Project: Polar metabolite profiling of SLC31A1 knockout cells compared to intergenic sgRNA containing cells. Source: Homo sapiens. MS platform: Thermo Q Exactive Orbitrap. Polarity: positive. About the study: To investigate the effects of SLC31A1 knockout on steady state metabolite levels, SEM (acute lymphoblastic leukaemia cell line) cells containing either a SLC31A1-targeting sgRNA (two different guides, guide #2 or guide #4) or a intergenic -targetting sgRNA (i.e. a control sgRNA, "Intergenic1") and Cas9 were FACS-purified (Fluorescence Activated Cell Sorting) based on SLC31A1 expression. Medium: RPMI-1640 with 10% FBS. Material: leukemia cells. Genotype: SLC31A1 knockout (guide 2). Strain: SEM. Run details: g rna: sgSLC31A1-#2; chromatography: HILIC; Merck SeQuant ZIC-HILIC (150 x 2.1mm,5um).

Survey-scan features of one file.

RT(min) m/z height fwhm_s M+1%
11.49 712.505 1.2e5 8 -
11.49 456.088 1.2e5 10 -
11.51 484.276 2.4e5 14 24
11.51 408.161 2.0e5 10 -
11.51 619.192 1.6e5 6 -
11.51 277.066 1.3e5 13 -
11.51 475.203 1.1e5 9 -
11.51 182.006 1.0e5 9 -
11.53 365.069 4.0e5 10 -
11.53 290.050 3.1e5 14 -
11.53 360.113 2.0e5 10 -
11.53 711.862 1.7e5 14 -
11.53 307.066 1.5e5 12 -
11.53 707.502 1.3e5 8 -
11.53 538.167 1.1e5 9 -
11.53 381.042 9.7e4 13 -
11.55 828.923 2.9e5 15 -
11.55 78.881 1.4e5 15 -
11.55 618.449 1.2e5 11 -
11.55 994.306 1.1e5 19 -
11.61 712.361 1.5e5 9 -
11.63 290.145 2.7e5 11 -
11.66 260.040 5.0e5 11 -
11.66 746.097 1.6e5 15 -
11.66 281.027 1.1e5 12 -
11.66 711.934 1.1e5 16 -
11.66 181.013 1.0e5 9 -
11.68 299.037 1.6e5 14 -
11.68 184.070 1.2e5 25 -
11.68 246.985 1.1e5 19 -
11.70 288.071 5.6e5 13 12
11.70 310.054 1.1e5 12 -
11.70 766.544 1.1e5 16 -
11.72 409.095 1.2e5 11 -
11.76 225.051 1.5e5 13 -
11.76 340.080 1.2e5 11 -
11.76 405.199 1.0e5 36 -
11.78 345.051 1.2e5 13 -
11.78 343.085 1.2e5 14 -
11.78 304.023 1.0e5 21 -
11.80 250.051 6.4e5 29 8
11.80 211.037 1.2e5 9 -
11.82 235.080 1.8e5 33 -
11.82 72.081 1.6e5 21 -
11.82 333.042 1.2e5 26 -
11.82 221.077 9.9e4 50 -
11.82 233.019 9.5e4 8 -
11.84 146.165 8.1e5 30 -
11.84 180.087 5.1e5 205 -
11.84 261.121 3.4e5 30 18
11.84 309.165 2.9e5 19 -
11.84 243.965 2.3e5 15 -
11.84 129.139 1.8e5 19 -
11.84 277.095 1.0e5 25 -
11.86 245.027 2.0e5 13 -
11.86 205.155 1.0e5 14 -
11.90 157.170 3.3e5 74 -
11.90 238.038 2.6e5 9 -
11.90 161.096 2.5e5 465 -
11.90 174.998 1.9e5 12 -
11.90 211.019 1.2e5 12 -
11.92 287.037 2.1e5 15 -
11.94 613.158 3.8e5 12 28
11.94 354.103 1.2e5 12 -
11.94 307.585 9.4e4 9 -
11.96 310.087 1.0e6 12 20
11.96 270.058 3.5e5 9 -
11.96 359.058 1.3e5 15 -
11.98 619.165 1.1e6 12 21
11.98 277.103 3.8e5 13 -
11.98 238.055 1.3e5 8 -
11.98 289.066 1.0e5 21 -
12.00 248.076 8.7e5 11 11
12.00 247.045 2.9e5 12 -
12.00 264.071 2.8e5 11 -
12.00 250.988 2.1e5 320 -
12.00 212.081 1.5e5 29 -
12.00 212.012 1.5e5 53 -
12.00 282.082 1.2e5 15 -
12.00 170.118 1.1e5 462 -
12.00 190.034 1.1e5 16 -
12.00 616.161 1.1e5 13 -
12.02 290.050 1.1e6 12 11
12.02 123.040 7.8e5 349 14
12.02 164.067 5.3e5 375 10
12.02 193.134 3.3e5 321 -
12.02 195.025 3.2e5 12 -
12.02 313.175 2.9e5 241 -
12.02 259.092 1.7e5 13 -
12.02 175.024 1.6e5 13 -
12.04 322.076 2.6e5 13 -
12.04 171.029 1.3e5 14 -
12.04 82.014 1.1e5 27 -
12.04 236.051 9.4e4 12 -
12.05 502.002 6.5e5 13 12
12.05 217.045 4.4e5 11 -
12.05 506.943 4.3e5 13 25
12.05 547.972 3.9e5 15 23
12.05 188.115 1.0e5 13 -
12.05 290.072 9.7e4 12 -
12.07 228.196 4.6e5 476 -
12.07 210.061 3.5e5 11 -
12.07 506.958 2.4e5 13 -
12.07 164.103 2.0e5 22 -
12.07 319.077 1.8e5 11 -
12.07 193.034 1.7e5 9 -
12.07 523.971 1.4e5 14 -
12.07 528.926 1.0e5 16 -
12.09 241.154 2.9e5 475 -
12.09 212.176 1.4e5 35 -
12.09 528.941 1.0e5 14 -
12.11 230.990 1.3e5 12 -
12.13 263.087 1.0e6 11 11
12.13 245.077 6.5e5 12 10
12.13 249.072 3.5e5 11 -
12.13 212.081 1.5e5 66 -
12.15 444.031 4.5e5 18 13
12.15 466.013 1.2e5 12 -
12.15 387.053 9.7e4 11 -
12.17 374.974 1.0e5 20 -
12.19 333.021 4.2e5 15 14
12.19 243.011 3.4e5 12 -
12.19 194.045 1.9e5 14 -
12.19 129.018 1.8e5 19 -
12.21 183.029 5.7e5 14 10
12.21 312.092 5.5e5 15 -
12.21 398.129 1.3e5 14 -
12.21 416.066 1.1e5 12 -
12.23 277.055 3.1e5 16 14
12.23 212.056 2.3e5 14 -
12.23 294.081 1.2e5 26 -
12.25 142.939 2.0e5 11 -
12.25 164.920 1.4e5 11 -
12.31 377.068 1.8e5 16 -
12.33 231.011 1.6e5 23 -
12.33 245.026 1.4e5 11 -
12.35 189.160 8.1e5 15 10
12.35 483.991 7.3e5 14 10
12.35 286.053 2.0e5 11 -
12.35 364.202 1.3e5 15 41
12.37 112.050 3.1e5 18 -
12.37 256.042 1.1e5 11 -
12.37 297.056 1.1e5 12 -
12.37 236.998 1.0e5 11 -
12.37 546.987 9.6e4 11 -
12.39 505.959 2.7e5 16 -
12.39 160.076 1.8e5 64 -
12.39 230.990 1.5e5 11 -
12.39 212.180 1.0e5 13 -
12.41 185.128 1.8e5 23 -
12.43 369.249 2.5e5 21 24
12.45 664.456 1.0e5 180 -
12.48 235.092 1.3e5 32 -
12.48 606.084 9.6e4 12 -
12.50 126.091 1.5e5 176 -
12.52 172.116 5.7e5 253 -
12.52 389.032 3.6e5 13 18
12.52 384.077 1.7e5 11 -
12.52 138.076 1.1e5 129 -
12.58 301.016 1.2e5 9 -
12.62 633.160 3.3e5 8 25
12.62 289.066 1.3e5 12 -
12.62 476.198 1.1e5 9 -
12.64 539.163 4.7e5 11 23
12.64 350.057 1.7e5 12 -
12.64 288.082 1.6e5 12 -
12.64 159.040 1.5e5 11 -
12.68 134.101 1.0e5 15 -
12.70 83.060 1.1e6 96 -
12.70 115.087 3.8e5 18 -
12.70 988.469 1.5e5 7 -
12.70 988.880 1.2e5 14 -
12.74 147.080 1.2e5 127 -
12.76 261.121 5.6e5 109 14
12.76 933.721 1.3e5 7 -
12.80 424.101 2.9e5 12 -
12.80 302.989 1.3e5 39 -
12.80 212.179 9.7e4 24 -
12.82 483.972 2.2e5 31 -
12.84 243.965 9.0e5 36 8
12.84 933.665 1.3e5 9 -
12.86 988.585 1.8e5 12 -
12.86 316.188 1.4e5 106 -
12.88 988.646 2.5e5 6 -
12.88 304.023 2.1e5 39 -
12.88 259.939 1.5e5 36 -
12.88 243.157 1.1e5 18 -
12.88 320.001 9.6e4 42 -
12.90 464.940 2.1e5 32 22
12.90 277.095 1.3e5 86 -
12.91 284.991 3.0e5 35 -
12.93 933.831 9.5e4 9 -
12.95 144.102 1.0e6 20 8
12.97 250.051 9.3e5 78 -
12.99 988.704 2.1e5 11 -
12.99 545.966 2.0e5 18 36
12.99 933.664 1.1e5 11 -
13.01 567.945 1.1e5 12 -
13.03 523.998 1.0e6 15 12
13.03 563.977 2.2e5 15 23
